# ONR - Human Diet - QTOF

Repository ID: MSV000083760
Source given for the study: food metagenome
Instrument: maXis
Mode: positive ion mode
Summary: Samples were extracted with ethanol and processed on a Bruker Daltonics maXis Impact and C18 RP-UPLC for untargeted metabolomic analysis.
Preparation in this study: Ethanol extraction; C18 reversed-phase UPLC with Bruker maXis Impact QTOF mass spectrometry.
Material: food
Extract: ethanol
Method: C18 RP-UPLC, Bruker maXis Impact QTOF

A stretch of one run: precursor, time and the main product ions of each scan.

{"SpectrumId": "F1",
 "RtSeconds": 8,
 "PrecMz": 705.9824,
 "ions": [[602.0318, 20], [644.0132, 100], [645.0156, 17], [685.9745, 6], [705.9803, 51]]}

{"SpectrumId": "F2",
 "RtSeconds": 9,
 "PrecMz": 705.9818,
 "ions": [[602.0240, 21], [644.0079, 100], [645.0146, 24], [685.9780, 7], [705.9830, 40]]}

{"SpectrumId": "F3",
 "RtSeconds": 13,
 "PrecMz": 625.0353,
 "ions": [[208.9715, 2], [331.9529, 2], [351.9616, 1], [393.9719, 3], [413.9758, 2], [415.9718, 2], [455.9860, 3], [475.9931, 3], [477.9904, 4], [540.0051, 13], [541.0078, 2], [558.0153, 4], [622.0287, 100], [623.0325, 18]]}

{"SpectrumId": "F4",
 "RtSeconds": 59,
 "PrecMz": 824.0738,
 "ions": [[203.0527, 100], [204.0556, 10], [205.0583, 2], [221.0640, 1], [622.0280, 2], [644.0099, 57], [645.0106, 8], [646.0291, 1]]}

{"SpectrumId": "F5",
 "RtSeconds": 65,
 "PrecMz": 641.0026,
 "ions": [[602.0253, 100], [622.0201, 33]]}

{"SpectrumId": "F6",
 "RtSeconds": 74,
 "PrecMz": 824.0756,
 "ions": [[135.0013, 2], [146.0582, 2], [188.0711, 34], [189.0731, 2], [203.0524, 53], [204.0578, 5], [205.0951, 10], [249.0613, 3], [540.0041, 3], [622.0294, 100], [623.0365, 11], [624.0272, 2], [644.0103, 26], [645.0157, 4]]}

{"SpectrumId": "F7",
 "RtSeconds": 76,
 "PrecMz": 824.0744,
 "ions": [[146.0587, 2], [188.0707, 33], [189.0738, 4], [203.0524, 42], [204.0574, 4], [205.0973, 14], [206.1003, 2], [249.0596, 3], [540.0050, 2], [622.0280, 100], [623.0341, 10], [624.0316, 3], [644.0114, 18], [645.0112, 4]]}

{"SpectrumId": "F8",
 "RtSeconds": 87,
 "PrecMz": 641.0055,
 "ions": [[599.9595, 44], [602.0302, 100], [603.0287, 42]]}

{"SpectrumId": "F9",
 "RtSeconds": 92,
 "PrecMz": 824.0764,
 "ions": [[135.0065, 5], [203.0526, 100], [204.0563, 10], [622.0287, 6], [644.0090, 54], [645.0253, 7]]}

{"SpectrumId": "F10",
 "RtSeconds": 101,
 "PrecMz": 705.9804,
 "ions": [[582.0123, 4], [602.0237, 35], [603.0196, 4], [622.0408, 5], [644.0115, 100], [645.0087, 12], [657.9760, 5], [685.9802, 5], [705.9774, 24]]}

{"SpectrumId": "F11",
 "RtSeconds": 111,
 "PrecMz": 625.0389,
 "ions": [[331.9546, 1], [351.9600, 1], [393.9703, 3], [413.9767, 1], [415.9727, 1], [455.9870, 2], [475.9928, 2], [477.9889, 4], [540.0056, 11], [541.0091, 2], [558.0177, 4], [622.0286, 100], [623.0315, 17]]}

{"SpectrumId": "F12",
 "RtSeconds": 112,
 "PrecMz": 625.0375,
 "ions": [[331.9546, 1], [393.9704, 3], [413.9756, 2], [415.9724, 2], [455.9883, 2], [475.9939, 2], [477.9890, 4], [540.0062, 11], [541.0080, 1], [558.0178, 4], [622.0286, 100], [623.0312, 17]]}

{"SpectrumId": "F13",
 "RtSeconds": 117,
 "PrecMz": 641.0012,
 "ions": [[602.0237, 100], [603.0226, 17], [622.0236, 22]]}

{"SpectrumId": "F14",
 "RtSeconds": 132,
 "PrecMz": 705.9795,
 "ions": [[582.0060, 5], [602.0223, 26], [603.0321, 8], [622.0258, 5], [644.0093, 100], [645.0122, 9], [705.9838, 47]]}

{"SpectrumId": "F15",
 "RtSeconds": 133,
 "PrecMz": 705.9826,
 "ions": [[134.9995, 5], [602.0231, 23], [604.0308, 4], [644.0106, 100], [645.0181, 16], [685.9751, 7], [705.9854, 42]]}

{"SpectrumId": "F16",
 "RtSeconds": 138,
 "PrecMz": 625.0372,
 "ions": [[331.9537, 1], [393.9702, 2], [413.9778, 2], [415.9724, 2], [455.9880, 2], [475.9938, 2], [477.9892, 4], [540.0063, 12], [541.0082, 2], [558.0161, 4], [622.0287, 100], [623.0317, 18]]}

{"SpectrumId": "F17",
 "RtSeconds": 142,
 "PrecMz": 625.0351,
 "ions": [[331.9535, 1], [393.9707, 2], [413.9763, 1], [415.9718, 2], [455.9885, 2], [475.9936, 2], [477.9892, 4], [540.0062, 11], [541.0086, 2], [558.0158, 4], [622.0289, 100], [623.0319, 17]]}

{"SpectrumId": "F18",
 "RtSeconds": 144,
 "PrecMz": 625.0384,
 "ions": [[331.9542, 1], [393.9703, 2], [413.9763, 1], [415.9722, 1], [455.9873, 2], [475.9940, 2], [477.9888, 4], [540.0056, 11], [541.0078, 1], [558.0161, 4], [622.0284, 100], [623.0314, 17]]}

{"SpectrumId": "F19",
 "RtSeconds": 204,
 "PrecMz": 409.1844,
 "ions": [[120.0789, 5], [136.0746, 24], [140.0670, 5], [146.0608, 5], [203.0530, 6], [206.0827, 6], [216.0608, 5], [233.0949, 4], [250.1194, 4], [251.1076, 8], [409.1844, 100]]}

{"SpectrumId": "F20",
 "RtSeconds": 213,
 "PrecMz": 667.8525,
 "ions": [[112.0760, 6], [140.0696, 11], [157.0938, 4], [240.1297, 4], [268.1317, 8], [477.9893, 6], [540.0046, 9], [558.0166, 4], [622.0297, 100], [623.0472, 14], [659.8509, 4], [667.8521, 8]]}

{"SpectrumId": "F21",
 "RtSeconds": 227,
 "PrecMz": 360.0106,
 "ions": [[86.0960, 41], [141.1044, 9], [143.1166, 5], [155.1194, 9], [156.1010, 26], [175.0287, 5], [183.1112, 13], [184.0964, 11], [201.1234, 100]]}

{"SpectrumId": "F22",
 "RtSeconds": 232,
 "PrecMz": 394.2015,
 "ions": [[86.0953, 10], [120.0801, 80], [121.0847, 11], [130.0656, 22], [132.1031, 6], [172.0749, 15], [175.0863, 43], [176.0883, 7], [190.0867, 26], [191.0916, 7], [217.1003, 8], [218.0862, 9], [235.1071, 100], [236.1107, 11]]}

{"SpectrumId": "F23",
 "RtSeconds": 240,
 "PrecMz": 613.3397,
 "ions": [[592.3895, 12], [593.3896, 6], [613.3418, 100]]}

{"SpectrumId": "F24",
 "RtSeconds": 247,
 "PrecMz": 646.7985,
 "ions": [[457.2055, 35], [457.7073, 21], [512.2415, 13], [526.7551, 41], [527.2578, 23], [535.7606, 100], [536.2620, 55], [536.7648, 20], [565.7701, 29], [566.2714, 15], [616.7869, 57], [617.2880, 40], [644.0111, 14], [646.7971, 39]]}

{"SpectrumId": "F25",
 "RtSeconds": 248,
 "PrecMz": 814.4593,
 "ions": [[255.2091, 10], [545.3484, 13], [574.3752, 25], [575.3769, 12], [592.3845, 23], [593.3954, 7], [634.3996, 14], [635.4021, 8], [652.4036, 8], [653.3999, 6], [754.4366, 100], [755.4411, 45], [756.4371, 9], [814.4582, 86]]}

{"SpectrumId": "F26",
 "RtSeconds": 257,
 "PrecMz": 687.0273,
 "ions": [[187.0860, 12], [441.1533, 27], [602.0333, 21], [603.2025, 14], [604.2054, 13], [622.0257, 61], [645.2158, 100], [646.2161, 36]]}

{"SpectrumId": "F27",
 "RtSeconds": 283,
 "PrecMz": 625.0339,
 "ions": [[331.9534, 1], [393.9706, 2], [413.9777, 1], [415.9702, 2], [455.9881, 2], [475.9936, 2], [477.9887, 4], [540.0063, 11], [541.0093, 2], [558.0161, 4], [622.0284, 100], [623.0316, 18]]}

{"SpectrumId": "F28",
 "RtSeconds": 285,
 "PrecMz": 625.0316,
 "ions": [[331.9551, 1], [393.9704, 2], [413.9763, 2], [415.9731, 2], [455.9878, 2], [475.9929, 2], [477.9897, 4], [540.0062, 11], [541.0071, 1], [558.0163, 3], [622.0288, 100], [623.0319, 17]]}

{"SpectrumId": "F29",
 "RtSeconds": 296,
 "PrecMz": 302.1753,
 "ions": [[117.0687, 7], [158.9283, 7], [158.9752, 8], [173.0584, 11], [216.1030, 100], [217.1092, 16], [225.1315, 6], [270.1462, 43], [271.1530, 8], [302.1732, 53]]}

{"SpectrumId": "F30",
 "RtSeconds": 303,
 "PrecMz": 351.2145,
 "ions": [[299.4892, 6], [349.1917, 10], [351.2141, 100]]}

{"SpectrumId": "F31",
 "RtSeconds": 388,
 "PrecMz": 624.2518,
 "ions": [[331.9544, 1], [393.9719, 2], [413.9768, 1], [415.9716, 1], [455.9879, 2], [475.9939, 2], [477.9897, 4], [540.0064, 10], [541.0107, 1], [558.0173, 3], [622.0289, 100]]}

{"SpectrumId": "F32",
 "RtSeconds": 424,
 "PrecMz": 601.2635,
 "ions": [[198.9668, 1], [270.9878, 5], [271.9875, 1], [463.2624, 1], [598.2556, 1], [601.2630, 100]]}

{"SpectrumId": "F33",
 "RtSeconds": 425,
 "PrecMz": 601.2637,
 "ions": [[270.9822, 7], [463.2647, 5], [601.2618, 100]]}

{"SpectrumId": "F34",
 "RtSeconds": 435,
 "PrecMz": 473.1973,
 "ions": [[136.9292, 32], [154.9420, 21], [172.9497, 8], [192.9588, 22], [210.9691, 33], [228.9776, 30], [319.1974, 31], [337.2053, 40], [338.2078, 5], [417.1679, 10], [455.1895, 53], [456.1945, 18], [473.1972, 100]]}

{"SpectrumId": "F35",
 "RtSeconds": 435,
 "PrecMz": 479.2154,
 "ions": [[124.9374, 38], [142.9480, 22], [148.9971, 10], [216.9819, 5], [335.2558, 6], [461.2036, 100], [462.2057, 41], [463.2118, 8], [479.2152, 49]]}

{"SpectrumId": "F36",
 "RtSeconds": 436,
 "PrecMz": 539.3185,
 "ions": [[124.9379, 3], [220.9513, 5], [274.9098, 4], [339.1866, 4], [501.1950, 9], [502.2044, 4], [523.1737, 5], [539.3180, 100]]}

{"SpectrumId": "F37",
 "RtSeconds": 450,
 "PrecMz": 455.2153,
 "ions": [[95.0839, 2], [124.9366, 29], [142.9467, 8], [159.1176, 3], [214.9884, 4], [337.2726, 4], [437.2056, 100], [438.2068, 27], [439.2082, 4], [455.2142, 31]]}

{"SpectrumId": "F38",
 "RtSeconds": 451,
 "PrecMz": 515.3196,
 "ions": [[198.9724, 7], [220.9586, 5], [250.9613, 4], [437.2057, 9], [464.5343, 6], [471.1837, 4], [477.1916, 18], [499.1795, 4], [515.3199, 100]]}

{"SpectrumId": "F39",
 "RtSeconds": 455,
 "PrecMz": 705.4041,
 "ions": [[543.3524, 9], [544.3451, 4], [644.0115, 7], [705.4011, 100]]}

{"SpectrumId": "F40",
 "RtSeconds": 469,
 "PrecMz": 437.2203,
 "ions": [[95.0855, 3], [98.9859, 5], [147.1160, 3], [155.0099, 5], [317.1782, 100], [318.1834, 20], [319.1826, 5], [335.1909, 57], [336.1971, 12], [337.1943, 3], [337.2827, 6]]}

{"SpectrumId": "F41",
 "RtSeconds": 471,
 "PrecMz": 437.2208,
 "ions": [[109.0639, 6], [109.1013, 7], [155.0109, 9], [175.0371, 5], [317.1790, 100], [318.1859, 22], [335.1890, 49], [336.1926, 10], [337.2715, 7]]}

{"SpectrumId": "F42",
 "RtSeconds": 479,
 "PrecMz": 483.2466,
 "ions": [[124.9371, 19], [170.9803, 45], [227.0044, 5], [437.2035, 79], [438.2042, 13], [455.2177, 6], [483.2473, 100]]}

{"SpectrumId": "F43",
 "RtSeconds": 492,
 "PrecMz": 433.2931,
 "ions": [[90.9743, 7], [109.0649, 6], [123.1157, 9], [143.0850, 4], [180.9565, 7], [311.2950, 100], [312.3003, 42], [313.3190, 5], [337.2702, 11], [369.2482, 6], [430.3907, 15], [433.2912, 5]]}

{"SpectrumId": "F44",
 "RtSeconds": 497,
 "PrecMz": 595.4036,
 "ions": [[317.1788, 100], [318.1822, 22], [319.1851, 2], [321.1714, 1], [335.1893, 63], [336.1926, 13], [337.1923, 2], [353.2003, 1]]}

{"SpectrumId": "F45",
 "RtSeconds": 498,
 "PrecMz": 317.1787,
 "ions": [[97.9672, 4], [98.9782, 3], [110.9753, 10], [128.9851, 4], [142.9963, 3], [168.0986, 3], [209.0837, 5], [239.0947, 3], [245.1047, 4], [259.1229, 3], [261.1191, 5], [263.1640, 2], [279.1262, 4], [317.1786, 100]]}

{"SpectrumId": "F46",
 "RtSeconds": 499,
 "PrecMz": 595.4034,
 "ions": [[181.0797, 1], [209.0785, 2], [223.0956, 2], [317.1794, 100], [318.1822, 27], [319.1884, 4], [323.1997, 3], [335.1888, 83], [336.1914, 18], [337.1943, 2], [339.1821, 2], [531.2678, 1], [574.5115, 2], [592.5399, 1]]}

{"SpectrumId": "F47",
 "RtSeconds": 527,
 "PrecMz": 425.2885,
 "ions": [[121.0605, 4], [425.2869, 100]]}

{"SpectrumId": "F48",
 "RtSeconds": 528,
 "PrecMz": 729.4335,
 "ions": [[137.0589, 18], [179.1059, 4], [184.0736, 13], [203.1792, 6], [231.1742, 7], [249.1875, 9], [277.1792, 100], [278.1848, 9], [279.1821, 5], [337.2789, 5], [351.2202, 6], [613.4461, 69], [614.4492, 38], [615.4569, 5]]}

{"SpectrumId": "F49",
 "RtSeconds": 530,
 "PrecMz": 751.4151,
 "ions": [[184.0732, 100], [277.1782, 7], [318.1761, 4], [635.4371, 9], [653.4415, 61], [654.4391, 39], [655.4471, 10], [733.4036, 5], [748.6026, 4], [749.6343, 5], [751.4115, 29]]}

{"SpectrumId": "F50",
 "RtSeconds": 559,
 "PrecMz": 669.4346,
 "ions": [[123.0459, 5], [137.0567, 4], [200.9514, 5], [226.9552, 4], [283.2689, 8], [311.2948, 60], [312.2968, 13], [335.1853, 37], [336.1970, 5], [391.2092, 17], [392.2113, 7], [666.6348, 8], [669.4338, 100]]}

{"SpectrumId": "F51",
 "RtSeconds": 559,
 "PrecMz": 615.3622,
 "ions": [[279.1548, 5], [283.2636, 6], [347.1595, 5], [433.2262, 9], [495.4038, 12], [496.4124, 6], [517.3876, 100], [518.3889, 27], [535.4046, 6], [540.0164, 7], [613.3704, 7], [613.4393, 7], [615.3644, 22]]}

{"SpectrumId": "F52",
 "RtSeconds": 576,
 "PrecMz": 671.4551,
 "ions": [[123.0410, 6], [125.0947, 5], [189.1143, 5], [227.1305, 8], [335.1830, 19], [336.1905, 7], [355.1862, 4], [391.2114, 14], [392.2138, 10], [397.2195, 5], [415.2251, 5], [669.3377, 7], [669.4747, 9], [671.4506, 100]]}

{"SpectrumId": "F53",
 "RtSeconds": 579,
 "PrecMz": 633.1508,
 "ions": [[223.0617, 6], [283.2619, 4], [299.0800, 5], [357.0706, 4], [633.1487, 100]]}

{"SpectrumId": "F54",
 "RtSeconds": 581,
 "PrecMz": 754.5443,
 "ions": [[184.0735, 15], [574.4903, 2], [653.4634, 3], [751.4992, 2], [754.5448, 100]]}

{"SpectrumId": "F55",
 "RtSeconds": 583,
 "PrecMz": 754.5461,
 "ions": [[184.0730, 53], [185.0747, 7], [295.1453, 5], [573.4870, 8], [754.5427, 100]]}

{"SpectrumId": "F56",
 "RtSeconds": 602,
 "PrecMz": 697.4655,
 "ions": [[184.8872, 6], [227.1297, 5], [311.2895, 5], [336.2532, 5], [346.7938, 5], [363.2129, 53], [364.2229, 8], [419.2403, 21], [420.2465, 11], [597.4929, 5], [695.4589, 5], [697.4641, 100]]}

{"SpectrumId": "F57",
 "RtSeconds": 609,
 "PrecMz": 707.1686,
 "ions": [[223.0642, 2], [283.0484, 2], [285.0103, 2], [287.0067, 1], [299.0576, 2], [301.0543, 2], [355.0670, 3], [356.0703, 3], [357.0711, 4], [371.1083, 1], [431.0782, 1], [705.4653, 3], [705.5253, 1], [707.1700, 100]]}

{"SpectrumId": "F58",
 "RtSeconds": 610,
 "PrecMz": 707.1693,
 "ions": [[184.0721, 5], [209.1138, 7], [285.0062, 5], [355.0755, 5], [707.1694, 100]]}

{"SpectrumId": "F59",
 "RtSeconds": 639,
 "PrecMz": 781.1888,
 "ions": [[184.0721, 11], [223.0697, 5], [225.0565, 6], [282.0522, 4], [283.0556, 4], [285.0075, 4], [286.0103, 5], [299.0601, 7], [341.0141, 6], [355.0711, 12], [356.0705, 7], [357.0670, 7], [603.5331, 4], [781.1877, 100]]}

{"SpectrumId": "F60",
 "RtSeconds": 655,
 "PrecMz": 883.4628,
 "ions": [[107.9656, 2], [267.1264, 2], [381.1920, 2], [605.2376, 13], [606.2476, 4], [607.2568, 2], [883.4595, 100]]}

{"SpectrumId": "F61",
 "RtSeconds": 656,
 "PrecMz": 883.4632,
 "ions": [[241.1980, 2], [287.1161, 2], [329.0303, 2], [605.2379, 15], [606.2374, 4], [607.2368, 2], [881.5814, 2], [883.4622, 100]]}

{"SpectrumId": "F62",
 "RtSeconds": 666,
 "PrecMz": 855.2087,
 "ions": [[223.0632, 8], [225.0436, 8], [281.0486, 6], [285.0081, 10], [299.0650, 10], [355.0734, 25], [356.0715, 9], [357.0662, 24], [358.0618, 6], [359.0278, 10], [360.0287, 7], [371.0990, 11], [429.0907, 9], [855.2043, 100]]}

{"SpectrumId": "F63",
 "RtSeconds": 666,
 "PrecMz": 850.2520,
 "ions": [[223.0629, 26], [281.0512, 20], [285.0077, 21], [299.0616, 23], [300.0631, 14], [355.0694, 100], [356.0702, 34], [357.0669, 26], [358.0645, 12], [359.0288, 22], [371.1024, 36], [372.1035, 15], [429.0875, 19], [430.0917, 15]]}

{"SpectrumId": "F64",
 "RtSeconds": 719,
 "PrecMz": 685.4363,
 "ions": [[683.4417, 1], [685.4363, 100]]}

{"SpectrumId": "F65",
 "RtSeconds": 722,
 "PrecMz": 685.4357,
 "ions": [[685.4352, 100]]}

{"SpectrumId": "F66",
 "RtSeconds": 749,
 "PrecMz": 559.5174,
 "ions": [[123.0428, 7], [125.0223, 3], [158.9626, 4], [181.0839, 6], [211.0923, 4], [223.0921, 4], [239.0859, 3], [251.1244, 4], [295.1546, 6], [309.1318, 3], [311.1443, 3], [557.3561, 3], [557.4406, 6], [559.5176, 100]]}

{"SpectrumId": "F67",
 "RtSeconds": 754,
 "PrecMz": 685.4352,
 "ions": [[123.0405, 8], [181.0813, 6], [197.0780, 3], [205.0833, 4], [235.1322, 4], [237.1068, 4], [283.1190, 3], [309.1641, 5], [381.1883, 7], [682.4035, 3], [683.3168, 3], [683.3591, 3], [683.4315, 10], [685.4354, 100]]}

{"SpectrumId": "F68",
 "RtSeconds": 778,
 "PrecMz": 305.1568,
 "ions": [[249.1066, 5], [303.1431, 21], [303.1839, 5], [305.1563, 100]]}

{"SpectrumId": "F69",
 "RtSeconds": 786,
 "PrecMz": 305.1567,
 "ions": [[90.9756, 3], [91.0539, 3], [167.9923, 4], [261.1032, 2], [303.1436, 16], [305.1566, 100]]}

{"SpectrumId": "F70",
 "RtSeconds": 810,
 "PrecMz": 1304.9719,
 "ions": [[622.0303, 5], [683.9554, 21], [684.9528, 4], [685.9546, 11], [701.8889, 3], [701.9599, 100], [702.9536, 12], [703.9583, 48], [704.9615, 8], [711.9568, 19], [712.9520, 4], [713.9480, 7], [1304.9750, 15]]}

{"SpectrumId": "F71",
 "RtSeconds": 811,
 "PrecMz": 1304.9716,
 "ions": [[683.9495, 17], [684.9571, 6], [701.9621, 100], [702.9664, 17], [703.9616, 37], [704.9586, 9], [711.9584, 15], [712.9537, 3], [713.9645, 5], [1304.9720, 13]]}

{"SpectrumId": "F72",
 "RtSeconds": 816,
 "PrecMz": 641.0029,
 "ions": [[602.0256, 100], [622.0322, 29]]}

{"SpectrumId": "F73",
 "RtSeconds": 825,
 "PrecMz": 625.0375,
 "ions": [[331.9535, 1], [393.9706, 2], [413.9775, 1], [415.9720, 1], [455.9873, 2], [475.9929, 2], [477.9897, 4], [540.0058, 12], [541.0090, 2], [558.0167, 4], [622.0287, 100], [623.0316, 17]]}

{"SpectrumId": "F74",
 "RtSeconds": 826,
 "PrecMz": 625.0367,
 "ions": [[331.9548, 1], [393.9707, 3], [413.9766, 2], [415.9712, 1], [455.9879, 2], [475.9946, 3], [477.9897, 4], [540.0060, 12], [541.0101, 2], [558.0164, 3], [622.0288, 100], [623.0321, 18]]}

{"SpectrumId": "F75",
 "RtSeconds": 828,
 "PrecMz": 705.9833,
 "ions": [[135.0052, 5], [602.0355, 15], [622.0387, 5], [644.0088, 100], [645.0062, 12], [657.9795, 6], [705.9741, 34]]}

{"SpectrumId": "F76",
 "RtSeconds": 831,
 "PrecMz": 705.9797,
 "ions": [[602.0200, 10], [622.0187, 6], [623.0285, 4], [644.0109, 100], [645.0095, 11], [705.9821, 23]]}

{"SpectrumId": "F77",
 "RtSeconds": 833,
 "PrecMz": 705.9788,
 "ions": [[602.0280, 10], [622.0255, 6], [644.0120, 100], [645.0107, 22], [685.9725, 4], [705.9813, 30]]}
